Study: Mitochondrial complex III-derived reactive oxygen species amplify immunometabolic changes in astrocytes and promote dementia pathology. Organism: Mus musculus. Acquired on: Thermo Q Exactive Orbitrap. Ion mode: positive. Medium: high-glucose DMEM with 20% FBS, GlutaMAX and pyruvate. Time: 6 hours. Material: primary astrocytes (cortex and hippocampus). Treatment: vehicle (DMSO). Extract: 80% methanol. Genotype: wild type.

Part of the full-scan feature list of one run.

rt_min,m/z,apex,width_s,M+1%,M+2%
6.66,258.108,4.5e4,7,-,-
6.66,83.058,4.2e4,69,-,-
6.66,292.103,4.0e4,16,-,-
6.68,416.142,3.2e5,15,30,-
6.68,529.197,1.9e5,10,-,-
6.68,810.598,1.5e5,53,48,-
6.68,166.073,1.5e5,12,-,-
6.68,311.135,1.2e5,15,30,-
6.68,590.463,9.2e4,24,-,-
6.68,183.113,8.4e4,12,-,-
6.68,716.752,6.0e4,6,122,-
6.68,451.111,5.9e4,12,-,-
6.68,302.124,5.9e4,8,-,-
6.68,723.270,5.8e4,8,-,-
6.68,166.031,5.5e4,7,-,-
6.68,104.061,5.2e4,8,-,-
6.68,473.092,3.9e4,12,-,-
6.70,175.119,2.7e5,28,-,-
6.70,540.687,2.2e5,8,52,-
6.70,727.241,2.1e5,11,-,-
6.70,728.244,1.7e5,11,62,-
6.70,435.673,1.5e5,10,78,-
6.70,77.038,1.4e5,7,-,-
6.70,148.075,1.2e5,12,-,-
6.70,683.291,9.0e4,7,46,-
6.70,727.744,8.4e4,8,70,-
6.70,467.672,6.7e4,6,66,-
6.70,504.264,6.7e4,12,-,-
6.70,328.099,6.5e4,12,-,-
6.70,172.075,5.7e4,10,-,-
6.70,618.214,5.4e4,7,-,-
6.70,892.320,5.3e4,5,-,-
6.70,288.119,5.2e4,15,-,-
6.70,121.065,5.0e4,11,-,-
6.70,79.054,4.7e4,7,-,-
6.70,620.192,4.2e4,12,-,-
6.70,226.024,3.8e4,15,-,-
6.72,131.049,4.5e5,7,9,-
6.72,171.112,3.8e5,71,13,-
6.72,250.050,2.6e5,22,-,-
6.72,529.699,2.4e5,7,73,-
6.72,562.176,1.8e5,13,51,24
6.72,107.049,1.7e5,12,-,-
6.72,147.112,1.7e5,27,-,-
6.72,154.044,1.5e5,147,-,-
6.72,121.078,1.2e5,11,-,-
6.72,190.107,1.1e5,36,-,-
6.72,194.084,1.0e5,29,-,-
6.72,375.116,9.5e4,11,-,-
6.72,308.097,8.1e4,13,-,-
6.72,622.185,8.1e4,12,-,-
6.72,703.573,7.3e4,34,-,-
6.72,158.081,7.1e4,18,-,-
6.72,758.567,6.5e4,13,-,-
6.72,623.188,6.1e4,8,-,-
6.72,914.302,6.0e4,10,76,-
6.72,473.125,5.8e4,11,-,-
6.72,759.238,5.3e4,4,-,-
6.74,248.076,4.2e5,16,12,13
6.74,589.460,2.6e5,43,-,-
6.74,870.339,1.3e5,8,83,65
6.74,435.136,1.1e5,13,-,-
6.74,161.107,9.8e4,12,-,-
6.74,119.073,8.9e4,11,-,-
6.74,353.133,8.6e4,11,-,-
6.74,188.068,8.1e4,12,-,-
6.74,783.570,7.1e4,22,-,-
6.74,397.110,6.6e4,12,-,-
6.74,768.550,5.1e4,10,-,-
6.74,416.078,4.6e4,16,-,-
6.74,391.083,4.3e4,5,-,-
6.76,76.076,4.4e5,13,-,-
6.76,166.102,1.4e5,10,-,-
6.76,734.568,1.3e5,55,-,-
6.76,270.108,1.3e5,15,-,-
6.76,808.583,1.1e5,60,-,-
6.76,270.148,9.7e4,27,-,-
6.76,266.087,8.2e4,15,-,-
6.76,471.145,6.5e4,12,-,-
6.76,251.076,4.8e4,6,-,-
6.76,182.081,4.8e4,17,-,-
6.76,600.203,4.2e4,8,-,-
6.76,418.140,4.2e4,11,-,-
6.78,148.097,3.3e5,13,6,-
6.78,245.149,1.4e5,13,-,-
6.78,158.165,7.4e4,68,-,-
6.78,787.602,4.2e4,19,-,-
6.80,693.258,8.6e4,6,-,-
6.80,339.079,8.1e4,8,-,-
6.80,317.098,6.6e4,8,-,-
6.80,132.064,6.3e4,5,-,-
6.80,259.190,4.1e4,13,-,-
6.80,523.194,4.0e4,6,-,-
6.82,484.228,4.3e5,8,35,14
6.82,506.211,1.8e5,8,34,-
6.82,528.192,9.3e4,8,-,-
6.82,120.056,7.6e4,8,-,-
6.82,733.555,6.5e4,38,-,-
6.82,423.135,5.0e4,7,-,-
6.84,204.111,2.9e5,14,-,-
6.84,382.158,1.6e5,10,28,-
6.84,234.022,1.6e5,12,-,-
6.84,152.070,1.0e5,26,-,-
6.84,164.070,1.0e5,15,-,-
6.84,193.045,1.0e5,12,-,-
6.84,132.987,8.5e4,11,-,-
6.84,401.153,8.2e4,11,-,-
6.84,659.273,7.7e4,7,-,-
6.84,215.139,7.4e4,17,-,-
6.84,169.097,5.7e4,12,-,-
6.84,495.212,5.5e4,7,-,-
6.84,253.066,4.7e4,6,-,-
6.86,379.171,3.9e5,11,30,14
6.86,360.176,3.2e5,11,29,7
6.86,472.715,1.0e5,5,-,-
6.86,136.112,4.2e4,11,-,-
6.86,84.057,4.2e4,13,-,-
6.88,132.094,3.8e5,13,-,-
6.88,117.113,1.4e5,28,-,-
6.88,153.090,7.9e4,19,-,-
6.88,626.291,7.0e4,10,-,-
6.88,346.072,5.4e4,6,-,-
6.90,472.227,2.5e5,10,27,-
6.90,145.049,1.0e5,13,-,-
6.90,625.289,1.0e5,10,-,-
6.90,107.089,7.3e4,12,-,-
6.90,156.076,6.3e4,21,-,-
6.90,327.139,6.2e4,12,-,-
6.90,293.046,5.8e4,10,-,-
6.90,627.289,5.3e4,8,-,-
6.90,371.206,5.1e4,14,-,-
6.90,127.123,5.1e4,17,-,-
6.92,760.583,4.1e5,61,44,14
6.92,226.104,2.7e5,14,-,-
6.92,236.124,2.2e5,18,7,-
6.92,205.120,2.2e5,12,-,-
6.92,132.092,1.6e5,16,-,-
6.92,782.567,1.2e5,30,-,-
6.92,461.227,1.1e5,13,68,-
6.92,494.208,1.1e5,10,-,-
6.92,305.095,1.1e5,11,-,-
6.92,734.402,1.1e5,11,74,54
6.92,285.165,9.1e4,11,-,-
6.92,399.703,9.0e4,6,-,-
6.92,399.202,7.5e4,5,-,-
6.92,809.586,7.5e4,11,-,-
6.92,367.705,7.2e4,5,-,-
6.92,258.119,6.7e4,7,-,-
6.92,368.206,6.6e4,8,-,-
6.92,531.759,6.3e4,5,77,-
6.92,82.997,6.2e4,55,-,-
6.92,445.737,6.2e4,6,-,-
6.94,438.242,3.9e5,12,-,-
6.94,438.229,1.9e5,10,-,-
6.94,455.222,1.7e5,7,-,-
6.94,160.097,1.5e5,12,-,-
6.94,350.712,1.4e5,10,57,-
6.94,85.028,1.2e5,11,-,-
6.94,165.043,8.8e4,14,-,-
6.94,232.103,8.7e4,11,-,-
6.94,457.222,8.1e4,10,-,-
6.94,306.180,8.1e4,11,-,-
6.94,735.571,7.8e4,40,-,-
6.94,191.048,5.3e4,13,-,-
6.96,700.418,1.9e5,8,57,48
6.96,455.723,1.6e5,10,83,-
6.96,382.712,1.4e5,8,64,-
6.96,444.236,1.3e5,12,86,-
6.96,516.261,1.1e5,12,54,-
6.96,569.323,7.7e4,8,-,-
6.96,305.679,7.7e4,11,-,-
6.96,362.198,7.6e4,5,-,-
6.96,75.031,7.0e4,8,-,-
6.98,427.244,2.5e5,8,-,-
6.98,591.306,2.4e5,12,58,30
6.98,427.746,2.3e5,11,81,-
6.98,439.229,2.3e5,10,58,-
6.98,438.730,2.1e5,10,-,-
6.98,274.113,1.9e5,13,-,-
6.98,382.210,1.3e5,11,-,-
6.98,445.237,1.1e5,8,-,-
6.98,213.098,8.0e4,27,-,-
6.98,591.806,6.4e4,5,-,-
6.98,440.240,6.3e4,11,-,-
6.98,499.251,6.2e4,8,-,-
6.98,99.074,5.7e4,8,-,-
6.98,426.193,5.5e4,7,-,-
6.98,216.089,4.8e4,16,-,-
7.00,132.095,4.6e5,17,-,-
7.00,134.027,3.4e5,13,-,-
7.00,176.065,3.1e5,14,-,-
7.00,118.081,3.0e5,8,-,-
7.00,439.244,1.3e5,12,-,-
7.00,118.079,1.2e5,18,-,-
7.00,165.044,9.5e4,22,-,-
7.00,786.598,8.3e4,29,-,-
7.00,629.344,7.4e4,6,-,-
7.00,361.697,6.6e4,7,-,-
7.00,521.234,6.2e4,11,-,-
7.00,307.147,5.5e4,8,-,-
7.00,522.230,5.0e4,8,-,-
7.00,368.171,5.0e4,7,-,-
7.00,587.334,4.9e4,10,-,-
7.02,460.223,2.0e5,12,-,-
7.02,277.150,2.0e5,16,-,-
7.02,202.118,1.8e5,17,-,-
7.02,349.176,9.4e4,16,-,-
7.02,514.768,8.7e4,7,90,-
7.02,337.176,6.4e4,10,-,-
7.02,788.613,6.3e4,29,-,-
7.02,383.711,6.0e4,7,-,-
7.02,350.171,5.2e4,11,-,-
7.02,518.258,5.0e4,7,-,-
7.04,118.081,3.7e5,11,-,-
7.04,389.150,1.5e5,32,31,-
7.06,223.165,1.2e5,12,-,-
7.06,321.201,1.0e5,10,-,-
7.06,164.143,4.9e4,7,-,-
7.06,249.082,4.7e4,12,-,-
7.06,378.136,4.0e4,7,-,-
7.06,161.117,3.9e4,25,-,-
7.08,278.102,1.4e5,40,-,-
7.08,118.096,1.3e5,13,-,-
7.08,460.238,6.4e4,11,-,-
7.08,207.124,3.8e4,8,-,-
7.10,206.067,5.2e4,12,-,-
7.10,192.065,4.6e4,10,-,-
7.10,125.107,4.3e4,13,-,-
7.10,189.073,4.1e4,10,-,-
7.10,80.024,4.0e4,17,-,-
7.10,122.060,4.0e4,13,-,-
7.12,156.042,3.7e5,11,-,-
7.12,209.092,3.2e5,16,14,-
7.12,235.165,2.7e5,11,-,-
7.12,241.103,1.3e5,13,-,-
7.12,264.081,1.0e5,13,-,-
7.12,192.102,5.6e4,12,-,-
7.12,457.151,5.1e4,10,-,-
7.12,357.099,5.1e4,10,-,-
7.12,257.147,5.0e4,5,-,-
7.12,200.076,4.9e4,9,-,-
7.12,136.087,4.0e4,11,-,-
7.14,119.083,4.0e5,15,-,-
7.14,283.113,2.5e5,9,16,-
7.14,395.163,1.9e5,16,23,-
7.14,177.137,1.3e5,12,-,-
7.14,247.003,1.2e5,12,-,-
7.14,184.097,9.8e4,13,-,-
7.14,306.028,6.2e4,7,-,-
7.14,124.075,4.9e4,16,-,-
7.14,460.088,4.4e4,6,-,-
7.14,360.671,3.9e4,12,-,-
7.16,373.181,3.9e5,16,26,15
7.16,324.090,1.4e5,9,-,-
7.16,302.108,6.6e4,9,-,-
7.16,184.056,6.1e4,28,-,-
7.16,311.020,5.9e4,9,-,-
7.16,225.020,5.8e4,7,-,-
7.16,128.953,5.4e4,10,-,-
7.16,267.030,4.7e4,7,-,-
7.16,209.052,4.4e4,17,-,-
7.16,95.044,4.0e4,29,-,-
7.18,207.081,3.6e5,11,-,-
7.18,202.107,1.6e5,16,-,-
7.18,336.125,1.4e5,33,29,39
7.18,258.074,1.3e5,18,-,-
7.18,378.085,1.2e5,17,36,-
7.18,294.114,9.3e4,32,-,-
7.18,455.172,5.5e4,12,-,-
7.18,479.121,5.2e4,7,-,-
7.18,319.079,4.7e4,12,-,-
7.18,348.038,4.3e4,7,-,-
7.20,380.114,7.6e4,29,-,-
7.20,327.140,7.0e4,13,-,-
7.20,451.138,6.7e4,32,-,-
7.20,185.165,4.3e4,153,-,-
7.20,278.171,4.2e4,12,-,-
7.22,332.096,8.3e4,11,-,-
7.22,382.094,8.1e4,21,-,-
7.22,259.190,4.5e4,18,-,-
7.22,195.122,4.2e4,10,-,-
7.24,137.046,4.6e5,21,7,-
7.24,279.098,1.2e5,41,-,-
7.24,403.177,8.5e4,18,-,-
7.24,86.093,7.8e4,7,-,-
7.24,80.049,6.6e4,53,-,-
7.24,116.107,5.7e4,50,-,-
7.24,580.240,3.9e4,22,-,-
7.26,236.074,2.4e5,39,-,-
7.26,307.043,2.3e5,15,-,-
7.26,269.087,1.5e5,16,-,-
7.26,351.213,8.2e4,12,72,-
7.26,132.142,7.2e4,13,-,-
7.26,128.107,6.3e4,129,-,-
7.26,522.230,5.3e4,15,-,-
7.26,518.239,5.2e4,31,-,-
7.26,301.640,4.1e4,10,-,-
7.26,405.124,4.1e4,16,-,-
7.26,405.705,3.9e4,21,-,-
7.26,329.142,3.8e4,11,-,-
7.28,348.174,3.9e5,17,25,14
7.28,138.066,2.4e5,12,-,-
7.28,132.110,2.0e5,15,-,-
7.28,199.084,9.1e4,11,-,-
7.28,156.077,8.8e4,16,-,-
7.28,427.177,8.8e4,16,-,-
7.28,239.111,7.6e4,13,-,-
7.28,474.250,6.6e4,11,-,-
7.28,804.389,6.0e4,11,67,-
7.28,623.298,5.1e4,5,-,-
7.28,365.158,3.9e4,8,-,-
7.28,217.129,3.8e4,7,-,-
7.30,257.116,4.8e5,21,12,-
7.30,174.123,2.7e5,13,-,-
7.30,367.168,2.5e5,15,23,8
7.30,700.418,2.5e5,10,57,34
7.30,498.250,1.5e5,13,31,33
7.30,285.165,9.3e4,11,-,-
7.30,257.123,7.8e4,18,-,-
7.30,570.325,6.4e4,7,-,-
7.30,81.017,6.2e4,57,-,-
7.30,222.079,6.1e4,8,-,-
7.30,514.768,6.0e4,6,-,-
7.30,337.677,5.7e4,11,-,-
7.30,673.308,5.4e4,13,-,-
7.30,630.346,5.1e4,7,-,-
7.30,522.212,5.1e4,15,-,-
7.30,296.095,4.8e4,20,-,-
7.30,258.093,4.8e4,17,-,-
7.30,629.344,4.7e4,15,-,-
7.30,307.147,4.3e4,12,-,-
7.30,172.116,4.2e4,17,-,-
7.32,214.092,3.8e5,16,-,-
7.32,427.244,3.0e5,10,76,-
7.32,439.229,2.7e5,8,52,-
7.32,591.305,2.4e5,11,-,-
7.32,438.729,2.4e5,11,-,-
7.32,180.076,2.3e5,10,-,-
7.32,438.229,2.2e5,11,-,-
7.32,520.232,2.1e5,13,42,-
7.32,592.307,1.8e5,10,41,-
7.32,350.712,1.3e5,11,-,-
7.32,361.697,1.2e5,8,67,-
7.32,516.260,1.2e5,12,-,-
7.32,515.268,8.3e4,7,101,-
7.32,623.800,7.0e4,6,-,-
7.32,517.263,6.8e4,11,-,-
7.32,115.075,5.9e4,15,-,-
7.32,783.409,5.6e4,6,80,-
7.32,744.381,5.6e4,7,-,-
7.32,591.807,5.5e4,8,-,-
7.32,273.129,4.8e4,12,-,-
7.32,405.156,4.6e4,13,-,-
7.32,518.258,4.3e4,11,-,-
7.34,460.223,2.2e5,13,35,-
7.34,232.103,1.1e5,13,-,-
7.34,250.050,1.0e5,16,-,-
7.34,569.323,9.2e4,11,-,-
7.34,213.098,8.3e4,17,-,-
7.34,220.069,6.6e4,17,-,-
7.34,782.407,6.5e4,10,-,-
7.34,383.142,6.4e4,8,-,-
7.34,362.696,6.4e4,7,-,-
7.34,87.093,6.1e4,11,-,-
7.34,293.074,5.9e4,21,-,-
7.34,337.176,5.4e4,12,-,-
7.34,633.794,5.0e4,8,88,-
7.34,337.109,4.3e4,12,-,-
7.36,382.210,2.2e5,12,66,-
7.36,86.099,9.7e4,11,-,-
7.36,355.119,5.0e4,19,-,-
7.36,404.180,4.7e4,15,-,-
7.36,160.097,4.2e4,14,-,-
7.38,429.156,5.0e4,11,-,-
7.38,448.174,4.4e4,10,-,-
7.38,134.102,4.1e4,17,-,-
7.38,156.102,4.0e4,33,-,-
7.40,407.223,2.8e5,10,24,-
7.40,449.159,8.6e4,33,35,39
7.40,276.128,7.4e4,12,-,-
7.40,491.192,6.5e4,9,-,-
7.40,178.053,5.4e4,9,-,-
7.40,252.048,4.3e4,18,-,-
7.40,238.071,4.1e4,23,-,-
7.42,130.050,1.2e5,14,-,-
7.42,165.045,1.1e5,7,-,-
7.42,317.155,1.1e5,11,-,-
7.42,489.213,9.9e4,11,35,-
7.42,429.205,7.2e4,9,-,-
7.42,602.235,4.4e4,21,-,-
7.44,100.050,4.0e4,33,-,-
7.44,244.066,3.8e4,17,-,-
7.46,86.060,2.0e5,20,-,-
7.46,318.077,1.8e5,15,18,-
7.46,168.063,1.7e5,12,-,-
7.46,358.131,6.8e4,10,-,-
7.46,153.090,6.8e4,42,-,-
7.46,376.129,6.0e4,10,-,-
7.46,298.110,4.6e4,10,-,-
7.48,138.055,2.3e5,16,-,-
